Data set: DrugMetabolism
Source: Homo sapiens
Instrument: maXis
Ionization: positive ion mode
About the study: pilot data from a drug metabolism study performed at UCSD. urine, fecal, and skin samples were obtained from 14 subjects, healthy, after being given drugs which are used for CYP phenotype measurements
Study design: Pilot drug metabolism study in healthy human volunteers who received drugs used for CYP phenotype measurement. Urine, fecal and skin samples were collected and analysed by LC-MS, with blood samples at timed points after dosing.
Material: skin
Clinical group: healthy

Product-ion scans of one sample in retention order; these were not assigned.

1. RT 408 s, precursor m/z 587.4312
117.0858 100
175.1305 69
87.0395 56
137.1033 44
233.1751 32
166.1244 29
108.0802 28
157.1183 26
115.0719 26
291.2180 18

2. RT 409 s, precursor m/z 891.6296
273.1855 100
215.1431 77
233.1733 71
175.1309 65
186.1220 64
244.1647 63
887.5944 62
621.4209 61
888.5956 56
888.1060 53

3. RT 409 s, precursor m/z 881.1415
233.1739 100
175.1298 78
157.1184 55
262.1963 45
117.0858 42
204.1522 37
349.2602 33
291.2119 32
101.0913 31
115.0700 25

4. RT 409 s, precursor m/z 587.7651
117.0863 100
108.0806 76
175.1313 47
233.1732 44
115.0725 31
137.1043 31
99.0745 16
262.1973 14
166.1197 12
483.3587 12

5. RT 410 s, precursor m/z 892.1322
273.1866 100
244.1653 79
117.0872 69
186.1209 66
302.2060 59
175.1306 58
233.1739 48
215.1447 48
331.2277 45
621.4230 45

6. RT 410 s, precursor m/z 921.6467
175.1300 100
302.2071 97
215.1426 91
233.1731 85
563.3835 84
101.0920 77
621.4177 74
273.1867 68
389.2507 61
892.1261 61

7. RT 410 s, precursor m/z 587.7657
117.0864 100
108.0811 99
175.1305 90
137.1030 44
233.1733 41
115.0700 36
291.2111 31
99.0751 25
157.1178 20
87.0386 20

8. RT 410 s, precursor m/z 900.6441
900.6492 100
679.4559 30
563.3795 28
621.4171 27
899.1393 26
897.6635 24
175.1297 22
186.1201 17
795.5414 17
898.1818 17

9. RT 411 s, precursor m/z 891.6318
273.1861 100
215.1436 82
302.2060 75
186.1219 67
117.0867 63
244.1659 62
175.1307 56
233.1723 51
157.1193 48
888.1009 46

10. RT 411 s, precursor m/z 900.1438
900.1458 100
117.0874 29
679.4609 29
563.3807 26
738.5155 23
447.2941 23
737.5024 23
157.1154 21
505.3328 20
795.5450 19

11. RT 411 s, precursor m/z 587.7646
117.0868 100
175.1297 67
108.0809 61
233.1740 56
137.1030 31
87.0382 27
99.0758 20
195.1474 18
115.0693 16
157.1192 16

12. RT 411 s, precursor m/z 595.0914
117.0849 100
108.0809 73
175.1308 72
233.1741 71
137.1021 63
166.1272 54
204.1521 39
215.1436 38
195.1449 37
273.1862 36

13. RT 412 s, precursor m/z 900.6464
900.6454 100
505.3293 29
737.4957 22
679.4565 20
621.4178 18
331.2274 18
447.2879 17
389.2551 15
680.4709 15
233.1766 14

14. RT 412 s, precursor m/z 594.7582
108.0809 100
137.1026 57
166.1239 53
99.0755 35
175.1308 35
117.0890 29
81.0240 28
101.0906 25
186.1201 22
233.1724 20

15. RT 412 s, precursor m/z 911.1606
175.1297 100
233.1736 74
117.0863 64
262.1965 45
291.2158 39
166.1246 33
115.0708 27
137.1028 26
157.1203 22
101.0912 22

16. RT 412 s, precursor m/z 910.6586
233.1737 100
175.1295 80
291.2179 61
262.1955 51
117.0871 49
320.2376 36
101.0907 35
115.0699 27
157.1209 26
349.2577 26

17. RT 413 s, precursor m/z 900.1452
900.1430 100
679.4579 36
563.3793 25
897.6628 25
505.3349 24
795.5419 24
621.4162 20
680.4546 18
186.1225 18
737.4940 16

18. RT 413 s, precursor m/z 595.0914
137.1031 100
166.1238 84
117.0862 75
175.1284 56
108.0801 54
233.1710 41
115.0714 36
505.3374 34
389.2560 32
195.8027 31

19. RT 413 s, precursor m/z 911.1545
233.1734 100
175.1307 92
117.0857 72
291.2164 61
157.1189 43
262.1952 37
320.2410 33
204.1526 28
349.2586 27
108.0807 26

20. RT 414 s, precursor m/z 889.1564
273.1875 100
244.1641 88
302.2064 84
117.0869 75
215.1454 68
186.1225 68
233.1746 67
175.1316 66
331.2266 53
101.0906 52

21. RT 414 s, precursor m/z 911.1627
175.1302 100
233.1731 66
291.2139 52
115.0696 43
117.0847 36
349.2570 34
262.1933 34
101.0919 32
204.1545 28
137.1035 28

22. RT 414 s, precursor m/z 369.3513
369.3546 100
177.1596 25
324.3293 20
367.1384 18
147.1118 15
109.0973 15
367.3382 10
189.1653 9
349.1470 9
175.1260 8

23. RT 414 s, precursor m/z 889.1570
273.1860 100
215.1429 93
117.0877 75
175.1309 69
244.1663 61
447.2977 57
186.1229 57
302.2066 53
737.4969 51
621.4167 50

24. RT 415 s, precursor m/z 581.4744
581.4778 100
564.5337 8
421.3472 6
563.4954 6
299.2600 5
411.3722 5
222.2275 4
153.1246 4
245.2257 4
165.1160 3

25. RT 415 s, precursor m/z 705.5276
175.1310 100
117.0865 87
233.1764 56
115.0722 40
99.0744 40
173.1527 39
115.1081 30
407.2983 29
365.1294 28
227.2040 27

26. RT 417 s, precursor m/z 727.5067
727.5051 100
725.8283 66
725.4978 66
175.1271 59
664.4588 37
117.0872 31
195.1471 27
724.1837 25
233.1718 22
724.5192 22

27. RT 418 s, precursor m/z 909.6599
117.0848 100
175.1303 83
233.1745 58
137.1044 47
101.0916 41
291.2170 36
99.0747 33
115.0691 33
166.1272 31
483.3548 26

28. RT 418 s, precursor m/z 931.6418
931.6412 100
928.1472 15
929.6746 15
929.1752 13
185.1179 9
563.8277 7
928.6488 7
157.0954 6
927.6365 6
244.1735 6

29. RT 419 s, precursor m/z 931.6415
931.6440 100
929.6747 26
929.1696 9
795.5457 8
928.6418 8
505.3325 5
796.5389 4
233.1719 4
387.2384 4
928.1583 4

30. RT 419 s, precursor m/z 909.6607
233.1757 100
175.1310 82
262.1963 40
117.0856 39
291.2179 34
204.1510 27
101.0923 27
291.7176 27
115.0719 27
166.1256 26

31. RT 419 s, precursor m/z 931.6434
931.6444 100
929.6657 28
929.1667 14
737.5062 7
795.5434 7
186.1178 7
389.2498 7
233.1768 6
929.7391 5
177.1145 5

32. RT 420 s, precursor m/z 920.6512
917.1303 100
175.1296 72
186.1217 69
117.0858 65
621.4213 62
916.6213 59
215.1447 56
273.1854 56
917.6226 49
679.4556 48

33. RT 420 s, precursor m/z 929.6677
929.6703 100
117.0863 34
621.4161 30
273.1864 27
928.1651 26
175.1326 24
389.2587 19
735.4751 19
926.6869 17
679.4554 16

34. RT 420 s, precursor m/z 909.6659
175.1311 100
117.0852 82
233.1752 76
349.2590 51
99.0739 41
291.2172 37
115.0691 35
137.1025 34
157.1219 31
108.0803 28

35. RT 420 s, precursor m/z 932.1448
932.1468 100
929.1657 22
929.6694 22
930.1797 13
186.1218 8
621.4213 7
928.1572 6
795.5374 6
737.5091 5
563.3724 5

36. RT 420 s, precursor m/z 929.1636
929.1718 100
175.1315 56
186.1247 51
505.3307 49
233.1711 48
679.4612 45
447.2941 44
926.6478 36
563.3849 35
302.2069 32

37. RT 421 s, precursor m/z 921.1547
117.0863 100
302.2102 82
244.1640 80
233.1740 70
175.1304 66
215.1448 61
99.0748 59
186.1196 58
917.1232 52
273.1886 51

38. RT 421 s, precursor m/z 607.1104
108.0816 100
117.0872 73
166.1252 63
233.1754 63
137.1022 44
99.0754 42
175.1298 37
605.4854 34
157.1217 31
87.0366 28

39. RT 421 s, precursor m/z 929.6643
929.6646 100
233.1750 28
215.1435 26
117.0876 25
563.3760 22
115.0716 20
157.0993 19
389.2520 17
621.4230 17
447.2933 16

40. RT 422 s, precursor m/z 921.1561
244.1639 100
273.1861 90
175.1318 77
302.2113 75
233.1728 71
331.2279 69
186.1215 65
795.5392 64
117.0854 64
621.4169 60

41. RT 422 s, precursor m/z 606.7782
117.0879 100
108.0801 71
175.1305 67
233.1734 46
137.1027 35
425.3078 21
291.2097 21
204.1517 18
157.1165 14
87.0374 13

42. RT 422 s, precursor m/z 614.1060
117.0872 100
108.0810 88
175.1311 60
233.1738 48
195.8010 42
137.1018 40
244.1664 33
166.1210 33
195.1457 30
159.1374 29

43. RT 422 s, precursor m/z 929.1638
929.1648 100
175.1293 38
563.3775 32
117.0863 31
927.1780 31
737.5040 28
680.4655 27
679.4612 27
99.0752 26
621.4162 26

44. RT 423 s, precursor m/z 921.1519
117.0876 100
244.1645 89
273.1860 76
302.2066 76
215.1459 75
175.1283 74
186.1231 74
795.5436 72
621.4167 65
233.1748 65

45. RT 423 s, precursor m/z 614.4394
108.0803 100
175.1312 81
117.0850 61
233.1741 54
166.1254 53
186.1230 53
137.1031 43
157.1183 41
87.0376 38
215.1440 38

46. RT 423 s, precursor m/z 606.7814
117.0871 100
175.1315 72
233.1720 45
108.0798 41
137.1036 41
166.1242 22
99.0752 21
87.0386 18
115.0685 17
291.2206 15

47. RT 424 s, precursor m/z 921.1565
175.1311 100
244.1654 94
273.1863 90
302.2047 76
117.0858 60
233.1738 59
186.1208 57
215.1427 52
795.5415 49
737.5011 46

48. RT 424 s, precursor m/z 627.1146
624.0325 100
175.1311 75
290.1551 35
117.0863 33
625.4970 30
623.0320 27
166.1240 23
137.1042 21
99.0739 20
261.1317 20

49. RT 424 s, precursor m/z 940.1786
233.1747 100
175.1307 78
291.2150 46
117.0869 46
115.0724 34
262.1960 32
137.1041 31
349.2570 29
465.3442 25
320.2375 25

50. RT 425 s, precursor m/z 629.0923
629.0954 100
175.1325 21
233.1729 16
108.0787 15
117.0874 13
137.1023 11
621.4214 9
166.1268 9
99.0759 8
328.1821 8

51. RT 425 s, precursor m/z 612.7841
117.0856 100
108.0810 83
175.1306 65
166.1254 54
137.1040 43
505.3323 36
215.1486 34
115.0697 33
233.1721 31
389.2492 28

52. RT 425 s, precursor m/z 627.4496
624.0331 100
175.1332 54
233.1716 43
166.1268 38
137.1010 36
117.0862 36
232.1104 33
625.0334 25
115.0704 23
99.0780 22

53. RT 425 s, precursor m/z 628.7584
628.7614 100
117.0864 21
175.1322 16
233.1732 15
115.0710 12
108.0823 9
99.0772 9
137.1035 8
157.1182 8
215.1432 7

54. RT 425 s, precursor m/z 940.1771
117.0855 100
175.1310 60
262.1945 51
349.2560 46
233.1732 43
137.1033 40
938.6266 37
166.1264 35
938.1270 35
157.1200 34

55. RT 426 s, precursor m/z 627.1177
624.0388 100
117.0881 85
175.1279 75
233.1734 56
232.1094 52
213.1199 50
166.1254 49
350.3090 35
261.1309 33
137.1040 32

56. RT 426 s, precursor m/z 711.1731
117.0867 100
709.5714 61
447.2944 56
108.0805 47
137.1003 43
186.1234 40
233.1783 39
115.0714 38
175.1287 35
273.1951 33

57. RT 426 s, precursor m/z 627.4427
624.0319 100
175.1297 68
350.3065 66
233.1725 60
108.0792 55
137.1042 45
262.1365 42
193.7719 39
155.0737 35
625.5036 34

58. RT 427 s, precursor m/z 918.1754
331.2272 100
233.1741 94
302.2094 84
117.0872 80
175.1309 75
186.1207 71
679.4606 71
273.1854 65
621.4165 64
244.1648 63

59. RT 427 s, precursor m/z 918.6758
273.1867 100
117.0860 78
244.1653 68
233.1727 61
186.1240 60
215.1456 48
621.4197 47
175.1301 46
795.5465 46
331.2292 39

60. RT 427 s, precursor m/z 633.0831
350.3065 100
351.3114 36
629.4278 32
99.0726 23
629.7695 21
137.1028 21
175.1316 21
631.4313 19
505.3312 19
563.3708 19

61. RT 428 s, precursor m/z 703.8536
175.1296 100
117.0857 79
108.0804 58
233.1743 56
137.1040 54
166.1238 46
291.2200 29
115.0691 23
425.3117 21
234.1776 17

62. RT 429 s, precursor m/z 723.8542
117.0862 100
663.4456 89
175.1324 66
607.3931 65
233.1727 64
664.4603 44
115.0699 41
108.0791 37
495.2741 36
224.1628 31

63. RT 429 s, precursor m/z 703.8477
175.1310 100
117.0869 70
233.1721 54
137.1018 51
108.0817 48
166.1261 48
101.0912 38
115.0727 34
349.2566 24
157.1182 22

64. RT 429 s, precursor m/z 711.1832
709.5541 100
233.1729 93
108.0810 75
137.1048 73
117.0868 68
99.0745 64
215.1434 61
447.2901 43
166.1227 41
195.1490 38

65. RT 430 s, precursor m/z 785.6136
785.6115 100
255.2283 11
783.5709 8
782.6594 7
459.3603 7
546.3746 6
275.2049 6
114.0880 6
243.1336 5
180.1061 5

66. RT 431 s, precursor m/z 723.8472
663.4537 100
233.1726 56
117.0854 37
551.3251 37
175.1294 35
664.4598 34
607.3888 29
108.0815 26
115.0711 25
166.1252 24

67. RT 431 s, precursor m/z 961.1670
961.1654 100
958.6960 28
159.1400 11
621.4142 11
958.1803 9
302.2060 9
957.7049 8
186.1231 7
524.3671 6
957.1647 6

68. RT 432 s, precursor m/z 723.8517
663.4530 100
175.1304 78
664.4603 69
108.0804 60
607.3868 43
233.1750 42
115.0725 37
349.2635 34
608.3845 32
186.1221 31

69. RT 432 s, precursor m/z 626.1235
623.0331 100
624.0331 15
622.0322 13
108.0798 3
175.1349 3
541.0005 3
166.1263 3
117.0869 2
137.1015 2
559.0139 2

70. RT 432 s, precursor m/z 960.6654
960.6626 100
958.6801 21
958.1905 16
957.6773 15
737.4923 10
795.5422 9
175.1273 8
117.0822 7
679.4744 7
244.1646 6

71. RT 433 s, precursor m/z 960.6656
960.6611 100
958.6830 27
958.1844 24
957.1797 8
795.5508 8
157.1181 8
957.6780 6
679.4523 6
243.1546 6
619.4163 6

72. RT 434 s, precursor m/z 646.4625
117.0866 100
337.1032 92
643.5908 77
644.5958 70
175.1289 61
291.2167 60
328.1810 60
193.7756 52
166.1242 51
108.0787 50

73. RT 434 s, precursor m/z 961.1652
961.1666 100
958.6888 18
958.1897 12
157.1213 8
959.1854 7
157.0997 7
957.1722 6
371.1011 6
355.0692 5
680.4559 5

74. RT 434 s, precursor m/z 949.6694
946.1370 100
175.1300 74
117.0869 60
302.2090 50
853.5910 46
476.3376 44
244.1656 43
621.4233 41
157.1196 37
505.3372 37

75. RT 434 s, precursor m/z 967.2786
371.1008 100
429.0909 93
355.0700 76
445.1201 53
431.0869 46
356.0700 39
299.0588 34
372.1012 32
430.0939 27
446.1171 26

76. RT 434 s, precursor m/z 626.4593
623.0333 100
624.0314 23
175.1329 11
117.0868 10
108.0804 7
622.0267 6
166.1246 4
87.0386 4
233.1711 4
291.2183 4

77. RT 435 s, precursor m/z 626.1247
623.0322 100
624.0342 23
117.0860 16
622.0282 13
108.0814 9
233.1735 7
175.1313 7
137.1037 6
541.0099 4
291.2151 3

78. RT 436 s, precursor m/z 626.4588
623.0317 100
175.1306 28
624.0318 21
117.0870 21
108.0817 19
233.1738 14
115.0704 11
137.1023 8
195.1469 6
166.1260 6

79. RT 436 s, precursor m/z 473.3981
207.0998 100
165.0872 56
430.3785 49
473.3957 36
431.3855 32
164.0783 12
208.1008 11
166.0966 11
149.0917 10
137.0924 8

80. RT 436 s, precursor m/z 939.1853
175.1302 100
233.1748 93
291.2161 90
117.0861 83
157.1186 78
262.1951 77
101.0908 63
159.1334 49
115.0707 44
349.2542 42

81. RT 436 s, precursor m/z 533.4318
207.1003 100
473.3992 72
474.4045 26
489.8064 24
381.7981 18
475.4052 11
208.1042 11
165.0882 10
471.7929 10
507.8225 9

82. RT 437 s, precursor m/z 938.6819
175.1302 100
233.1733 75
117.0855 60
291.2176 37
262.1976 34
159.1357 29
204.1516 29
407.3039 28
99.0745 27
115.0701 27

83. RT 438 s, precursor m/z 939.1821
175.1302 100
233.1718 65
117.0855 61
291.2177 61
115.0701 45
157.1171 39
204.1534 36
166.1232 34
101.0925 32
137.1044 31

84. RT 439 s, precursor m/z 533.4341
207.0992 100
473.3987 77
474.4046 25
489.8125 24
165.0880 18
471.7934 12
381.7977 12
531.3888 9
507.8212 9
487.8020 8

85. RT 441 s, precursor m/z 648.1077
648.1063 100
175.1300 17
117.0863 10
337.1064 9
186.1229 6
115.0704 6
621.4216 6
166.1249 6
99.0767 6
233.1784 5

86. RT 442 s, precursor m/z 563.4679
310.3095 100
282.2794 92
563.4695 52
237.1102 46
209.1169 35
507.4047 33
327.3385 30
299.3086 26
293.1747 25
311.3119 19

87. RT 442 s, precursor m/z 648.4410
648.4422 100
175.1291 19
117.0875 11
337.1088 11
137.1006 6
157.1176 6
108.0813 4
87.0373 4
563.3737 4
159.1309 3

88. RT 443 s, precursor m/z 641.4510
267.1781 100
438.2853 75
117.0866 53
247.8300 51
273.1854 43
389.2506 42
248.1654 41
505.3347 41
563.3797 34
447.3009 34

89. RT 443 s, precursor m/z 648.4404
648.4418 100
337.1064 13
117.0872 10
175.1310 8
291.2157 6
99.0738 5
108.0814 5
233.1726 5
166.1253 4
253.1867 4

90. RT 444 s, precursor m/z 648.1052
648.1068 100
337.1033 11
117.0862 10
175.1294 9
101.0908 6
233.1755 5
438.2892 5
99.0760 4
137.1048 4
483.3589 4

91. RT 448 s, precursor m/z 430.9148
226.9521 100
158.9629 24
90.9694 10
294.9352 9
228.9542 8
227.9660 7
429.1640 6
324.1101 6
226.0542 5
383.9023 5

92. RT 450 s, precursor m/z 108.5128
86.9980 100
96.0048 49
90.9424 24
86.0022 20
99.9444 20
95.0109 16
97.9463 15
100.0039 15
87.0194 12
77.9930 11

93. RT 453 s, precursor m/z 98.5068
96.0044 100
86.9990 88
97.0030 26
90.9447 20
95.0071 18
87.0238 13
88.0017 10
77.9924 9
90.9821 9

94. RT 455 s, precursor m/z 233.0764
233.0763 100
105.0315 29
211.9230 18
148.9906 11
210.9490 11
105.9304 9
168.9458 9
218.0636 9
152.9171 8
134.0617 8
